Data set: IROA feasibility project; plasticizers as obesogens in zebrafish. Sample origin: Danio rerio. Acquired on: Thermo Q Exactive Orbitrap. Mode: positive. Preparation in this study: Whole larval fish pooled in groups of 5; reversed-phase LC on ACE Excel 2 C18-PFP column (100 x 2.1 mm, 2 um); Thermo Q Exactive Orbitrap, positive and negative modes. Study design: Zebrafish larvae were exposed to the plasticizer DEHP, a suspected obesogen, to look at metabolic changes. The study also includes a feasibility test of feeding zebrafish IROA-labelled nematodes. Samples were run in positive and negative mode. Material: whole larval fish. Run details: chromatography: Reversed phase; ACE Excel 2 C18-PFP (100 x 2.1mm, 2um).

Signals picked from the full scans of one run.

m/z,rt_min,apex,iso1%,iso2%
385.183,10.66,5.4e4,-,-
601.187,10.67,5.6e4,31,-
155.143,10.67,5.2e4,-,-
237.087,10.68,7.7e4,15,-
73.532,10.68,6.9e4,-,-
99.014,10.68,5.5e4,-,-
215.127,10.69,4.7e4,-,-
90.506,10.69,6.0e4,-,-
236.161,10.69,4.7e4,-,-
149.059,10.70,7.0e4,-,-
214.180,10.70,4.3e4,-,-
89.507,10.71,1.5e5,-,-
199.180,10.72,7.1e4,15,-
381.188,10.72,4.8e4,20,-
327.141,10.73,7.8e4,14,-
83.517,10.73,7.0e4,-,-
245.165,10.73,4.2e4,28,-
178.112,10.74,6.7e4,-,-
99.014,10.74,5.7e4,-,-
558.418,10.74,8.2e4,33,-
90.548,10.74,7.0e4,-,-
102.061,10.75,9.2e4,-,-
201.148,10.75,6.1e4,-,-
82.022,10.76,1.8e5,-,-
194.118,10.76,5.2e4,-,-
102.007,10.77,8.6e4,-,-
227.164,10.77,6.3e4,15,-
243.158,10.77,5.1e4,-,-
90.507,10.78,7.1e4,-,-
73.532,10.78,7.6e4,-,-
311.146,10.79,1.0e5,15,-
151.112,10.80,6.5e4,-,-
90.507,10.80,5.8e4,-,-
83.037,10.80,5.0e4,-,-
99.014,10.80,4.3e4,-,-
327.141,10.81,2.0e5,19,-
365.192,10.82,4.5e4,23,-
89.507,10.82,1.5e5,-,-
339.140,10.83,1.2e5,21,-
73.532,10.83,5.8e4,-,-
83.517,10.83,6.9e4,-,-
99.014,10.84,4.9e4,-,-
89.507,10.86,1.4e5,-,-
90.504,10.87,6.1e4,-,-
82.022,10.88,1.7e5,-,-
106.041,10.88,1.6e5,-,-
99.014,10.88,5.8e4,-,-
134.541,10.88,5.4e4,-,-
317.149,10.88,2.9e5,20,3
115.047,10.88,2.9e5,7,-
507.266,10.88,2.7e5,26,5
148.550,10.88,2.5e5,-,-
276.118,10.88,2.2e5,18,-
311.127,10.88,2.0e5,13,-
261.087,10.88,1.6e5,17,-
147.570,10.88,1.2e5,-,-
157.555,10.88,1.2e5,-,-
127.571,10.88,9.8e4,-,-
131.084,10.88,9.1e4,-,-
296.091,10.88,7.8e4,-,-
277.211,10.88,5.3e4,-,-
133.099,10.88,5.2e4,-,-
136.062,10.89,2.3e5,-,-
215.578,10.89,2.0e5,22,-
199.108,10.89,1.8e5,10,-
255.065,10.89,1.5e5,12,-
193.584,10.89,1.0e5,16,-
352.154,10.89,9.3e4,24,-
529.248,10.89,7.9e4,33,-
171.589,10.89,7.3e4,-,-
187.126,10.89,6.7e4,-,-
501.245,10.89,6.0e4,16,-
139.079,10.89,4.7e4,-,-
127.123,10.89,4.4e4,-,-
169.063,10.89,2.5e5,15,-
88.023,10.89,2.2e5,-,-
127.056,10.89,1.9e5,-,-
88.076,10.89,1.6e5,-,-
334.185,10.89,8.1e4,-,-
118.566,10.89,4.6e4,-,-
128.551,10.89,4.3e4,-,-
198.074,10.89,4.3e4,-,-
181.122,10.89,4.9e4,-,-
223.169,10.89,4.4e4,-,-
124.554,10.89,4.2e4,-,-
89.507,10.90,1.5e5,-,-
467.092,10.90,6.4e4,27,-
369.188,10.91,1.1e5,26,-
73.532,10.91,6.4e4,-,-
171.138,10.92,4.4e4,21,-
261.109,10.93,1.7e5,15,-
163.075,10.93,5.8e4,-,-
239.127,10.94,5.2e4,-,-
82.022,10.95,1.6e5,-,-
90.504,10.96,6.3e4,-,-
83.037,10.96,5.2e4,-,-
313.236,10.96,2.4e5,20,-
268.225,10.96,2.3e5,17,-
226.127,10.96,1.7e5,28,-
205.615,10.96,3.4e5,24,-
353.228,10.96,3.0e5,23,-
185.153,10.96,7.4e4,14,-
139.111,10.96,7.0e4,-,-
90.548,10.96,6.4e4,-,-
348.275,10.96,5.2e4,24,-
163.111,10.97,8.1e4,12,-
207.136,10.97,5.8e4,-,-
143.106,10.97,5.5e4,-,-
125.096,10.98,4.5e4,-,-
349.257,10.99,5.3e4,-,-
202.216,11.00,3.4e5,12,-
385.183,11.00,1.0e5,-,-
366.284,11.00,8.8e4,20,-
371.239,11.00,6.4e4,21,-
166.112,11.00,5.4e4,-,-
231.158,11.00,1.7e5,14,-
213.148,11.00,8.8e4,13,-
102.062,11.00,7.4e4,-,-
176.083,11.00,5.9e4,21,-
343.114,11.01,4.5e4,-,-
327.141,11.01,2.4e5,17,-
387.274,11.01,6.0e4,21,-
253.104,11.01,5.6e4,-,-
102.007,11.02,8.9e4,-,-
83.517,11.02,5.9e4,-,-
73.532,11.02,6.2e4,-,-
309.167,11.02,4.2e4,-,-
89.507,11.03,1.6e5,-,-
369.189,11.03,5.4e4,-,-
90.507,11.04,6.3e4,-,-
82.022,11.04,1.6e5,-,-
73.532,11.04,5.9e4,-,-
200.073,11.04,4.4e4,-,-
261.109,11.05,3.1e5,14,-
239.127,11.05,1.1e5,16,-
163.075,11.05,7.1e4,-,-
341.157,11.05,5.1e4,22,-
163.038,11.07,1.1e5,11,-
195.065,11.07,5.3e4,-,-
131.533,11.07,5.8e4,-,-
353.228,11.08,3.5e5,19,-
205.614,11.08,3.2e5,21,-
313.236,11.08,3.0e5,20,-
295.227,11.08,2.5e5,17,-
385.183,11.08,1.5e5,21,-
226.127,11.08,1.5e5,27,-
322.186,11.08,7.8e4,-,-
286.958,11.08,4.6e4,-,-
271.191,11.08,4.5e4,-,-
284.961,11.08,4.3e4,-,-
222.119,11.09,6.8e4,36,-
348.275,11.09,6.1e4,18,-
343.114,11.09,5.0e4,-,-
111.080,11.09,5.0e4,-,-
427.264,11.09,3.4e5,23,4
405.285,11.09,1.7e5,28,-
387.274,11.09,5.8e4,25,-
192.138,11.10,1.5e5,11,-
90.507,11.10,5.9e4,-,-
195.174,11.11,3.0e5,14,-
235.166,11.11,2.3e5,16,-
102.062,11.11,6.3e4,-,-
616.460,11.11,6.2e4,31,-
90.550,11.11,4.7e4,-,-
213.185,11.11,4.3e4,-,-
177.164,11.11,1.6e5,16,-
199.169,11.12,9.1e4,15,-
181.086,11.12,8.7e4,9,-
151.148,11.13,9.7e4,12,-
293.171,11.13,8.6e4,-,-
215.163,11.13,7.6e4,-,-
169.159,11.13,7.4e4,14,-
237.145,11.13,6.9e4,12,-
197.153,11.13,5.5e4,-,-
89.507,11.13,1.3e5,-,-
102.006,11.13,8.2e4,-,-
209.092,11.14,4.4e4,-,-
253.081,11.15,8.0e4,14,-
311.146,11.16,1.2e5,15,-
109.522,11.16,1.0e5,-,-
90.506,11.16,6.2e4,-,-
181.041,11.16,2.4e5,22,-
160.527,11.16,9.2e4,21,-
169.533,11.16,9.0e4,21,-
225.060,11.16,5.2e4,-,-
83.517,11.16,5.1e4,-,-
224.063,11.17,9.1e4,-,-
102.062,11.17,6.8e4,-,-
171.138,11.18,8.7e4,16,-
178.035,11.18,1.0e5,-,-
312.141,11.18,6.6e4,25,-
149.521,11.18,5.1e4,-,-
179.070,11.18,5.0e4,-,-
318.130,11.19,2.5e5,19,-
157.122,11.19,6.1e4,-,-
136.075,11.19,4.3e4,-,-
293.171,11.20,1.1e5,17,-
90.507,11.20,5.9e4,-,-
271.190,11.20,5.3e4,-,-
160.034,11.20,4.7e4,-,-
369.189,11.20,9.7e4,23,-
102.006,11.20,7.8e4,-,-
341.158,11.20,6.3e4,18,-
301.200,11.22,4.3e4,-,-
155.106,11.23,1.4e5,10,-
83.517,11.23,6.2e4,-,-
82.022,11.24,1.7e5,-,-
89.507,11.24,1.2e5,-,-
89.507,11.25,1.2e5,-,-
168.085,11.27,7.0e4,29,-
237.145,11.27,3.2e5,12,-
215.163,11.27,3.1e5,14,-
197.153,11.27,1.7e5,13,-
102.061,11.28,8.5e4,-,-
89.507,11.29,1.3e5,-,-
73.532,11.29,6.0e4,-,-
178.035,11.30,9.4e4,-,-
90.507,11.30,6.1e4,-,-
312.142,11.30,6.1e4,16,-
201.112,11.30,5.7e4,-,-
244.226,11.30,4.6e4,-,-
82.022,11.33,1.6e5,-,-
166.097,11.34,2.2e5,-,-
266.152,11.34,6.6e4,-,-
281.172,11.36,6.3e4,22,-
169.122,11.36,8.3e4,12,-
268.187,11.36,5.9e4,-,-
102.061,11.37,8.2e4,-,-
90.549,11.37,5.4e4,-,-
99.014,11.39,4.2e4,-,-
331.248,11.40,6.4e4,-,-
205.179,11.40,9.1e4,-,-
215.163,11.40,7.0e4,-,-
369.189,11.40,6.3e4,24,-
273.252,11.40,5.0e4,-,-
114.017,11.41,4.1e4,-,-
353.229,11.41,5.4e4,-,-
225.195,11.42,2.4e5,15,-
88.023,11.42,1.9e5,-,-
345.112,11.42,1.3e5,17,-
167.032,11.42,5.3e4,-,-
881.315,11.42,4.4e4,-,-
181.122,11.42,9.9e4,-,-
304.094,11.42,5.9e4,-,-
311.196,11.42,5.2e4,-,-
390.147,11.42,4.3e4,-,-
223.096,11.42,2.7e5,-,-
185.060,11.42,2.3e5,26,-
597.216,11.42,2.2e5,39,-
232.058,11.42,1.9e5,-,-
190.086,11.42,1.6e5,-,-
569.218,11.42,1.4e5,31,-
144.048,11.42,1.4e5,-,-
249.562,11.42,1.4e5,28,-
124.515,11.42,9.4e4,-,-
330.076,11.42,8.8e4,-,-
135.558,11.42,8.3e4,-,-
878.309,11.42,7.6e4,-,-
211.170,11.42,5.7e4,-,-
152.552,11.43,2.5e5,-,-
144.563,11.43,2.0e5,-,-
834.347,11.43,1.4e5,38,-
148.076,11.43,1.4e5,-,-
133.520,11.43,1.3e5,-,-
151.533,11.43,1.1e5,-,-
186.054,11.43,1.0e5,-,-
884.329,11.43,8.9e4,54,-
156.070,11.43,8.7e4,-,-
205.573,11.43,6.8e4,-,-
856.324,11.43,6.6e4,27,-
157.553,11.43,5.9e4,-,-
156.030,11.43,5.7e4,-,-
862.345,11.43,5.4e4,-,-
553.249,11.43,5.2e4,-,-
550.242,11.43,4.6e4,-,-
145.530,11.43,3.4e5,-,-
77.038,11.43,2.3e5,-,-
107.049,11.43,2.0e5,-,-
192.065,11.43,1.9e5,-,-
333.582,11.43,1.9e5,43,-
123.033,11.43,1.9e5,-,-
91.054,11.43,1.8e5,-,-
141.044,11.43,1.8e5,-,-
361.614,11.43,1.3e5,36,-
257.081,11.43,1.0e5,-,-
104.062,11.43,9.3e4,-,-
121.077,11.43,7.0e4,-,-
369.112,11.43,6.7e4,-,-
413.101,11.43,6.0e4,-,-
160.539,11.43,5.3e4,-,-
118.065,11.43,2.2e5,-,-
289.049,11.43,1.9e5,-,-
389.645,11.43,1.1e5,-,-
142.525,11.43,8.4e4,-,-
79.054,11.43,8.2e4,-,-
84.057,11.43,7.1e4,-,-
98.096,11.43,5.2e4,-,-
245.059,11.43,5.0e4,-,-
132.540,11.43,4.7e4,-,-
153.127,11.43,4.2e4,-,-
139.497,11.43,4.2e4,-,-
386.138,11.44,7.7e4,-,-
131.534,11.44,4.5e4,-,-
614.245,11.44,2.0e5,32,-
636.223,11.44,6.8e4,-,-
873.354,11.44,5.4e4,-,-
171.137,11.44,1.3e5,-,-
592.262,11.44,5.3e4,-,-
226.559,11.45,2.6e5,25,-
248.555,11.45,1.9e5,-,-
204.566,11.45,8.4e4,-,-
185.627,11.45,6.1e4,-,-
299.185,11.45,5.4e4,-,-
608.224,11.45,5.4e4,-,-
409.151,11.45,5.1e4,-,-
456.688,11.45,4.9e4,-,-
339.176,11.45,1.2e5,21,-
317.196,11.45,1.1e5,-,-
271.068,11.45,1.1e5,-,-
349.112,11.45,8.2e4,-,-
74.024,11.45,6.2e4,-,-
675.238,11.45,5.0e4,-,-
674.506,11.45,4.3e4,31,-
343.106,11.45,1.8e5,18,-
653.256,11.45,1.7e5,43,-
150.525,11.45,8.4e4,-,-
143.072,11.45,6.6e4,-,-
153.026,11.45,4.5e4,-,-
261.087,11.45,4.4e4,-,-
115.054,11.45,4.4e4,-,-
111.541,11.46,3.2e5,-,-
631.276,11.46,3.2e5,37,-
328.060,11.46,2.3e5,13,-
203.081,11.46,1.0e5,-,-
113.036,11.46,9.8e4,-,-
97.076,11.46,7.8e4,-,-
224.070,11.46,6.8e4,-,-
132.080,11.46,2.5e5,13,-
187.087,11.46,2.3e5,-,-
246.065,11.46,1.9e5,29,-
268.060,11.46,1.8e5,29,-
117.057,11.46,1.5e5,-,-
89.507,11.46,1.1e5,-,-
171.038,11.46,8.1e4,13,-
170.059,11.46,7.8e4,-,-
476.195,11.46,5.0e4,61,-
261.159,11.46,4.7e4,-,-
311.182,11.46,4.6e4,-,-
163.544,11.46,4.3e4,-,-
142.539,11.47,2.7e5,-,-
336.192,11.47,2.3e5,23,-
144.081,11.47,1.2e5,-,-
147.068,11.47,1.2e5,-,-
108.536,11.47,8.4e4,-,-
154.539,11.47,6.6e4,-,-
304.141,11.47,6.5e4,-,-
647.240,11.47,5.5e4,44,-
88.023,11.47,2.6e5,-,-
90.507,11.47,5.6e4,-,-
183.566,11.47,5.2e4,-,-
83.037,11.47,4.3e4,-,-
384.123,11.47,1.1e5,21,-
389.102,11.47,5.5e4,-,-
143.040,11.47,4.2e4,-,-
407.298,11.48,6.0e4,-,-
83.536,11.48,4.6e4,-,-
369.188,11.48,4.5e4,-,-
424.327,11.49,1.4e5,-,-
89.507,11.49,1.2e5,-,-
429.282,11.49,6.5e4,22,-
82.022,11.51,1.3e5,-,-
227.164,11.52,6.6e4,-,-
251.127,11.52,5.0e4,-,-
245.174,11.53,1.5e5,13,-
83.517,11.53,5.0e4,-,-
98.984,11.53,1.1e5,-,-
103.037,11.53,4.7e4,-,-
195.137,11.54,7.0e4,14,-
213.148,11.54,4.3e4,-,-
148.977,11.54,4.1e4,-,-
151.075,11.54,1.8e5,12,-
172.169,11.55,4.9e4,-,-
230.247,11.55,4.2e4,-,-
186.019,11.55,4.5e4,-,-
169.159,11.56,8.2e4,-,-
102.006,11.56,7.1e4,-,-
343.295,11.57,8.4e4,22,-
90.502,11.57,4.5e4,-,-
376.201,11.58,2.7e5,26,4
99.513,11.58,1.4e5,-,-
392.226,11.59,6.1e4,25,-
229.143,11.59,7.2e4,-,-
397.183,11.59,4.5e4,24,-
293.109,11.60,4.4e4,22,-
272.221,11.60,4.8e4,16,-
100.510,11.61,6.2e4,-,-
97.515,11.61,4.9e4,-,-
73.532,11.62,5.9e4,-,-
102.008,11.63,7.3e4,-,-
137.132,11.63,1.5e5,9,-
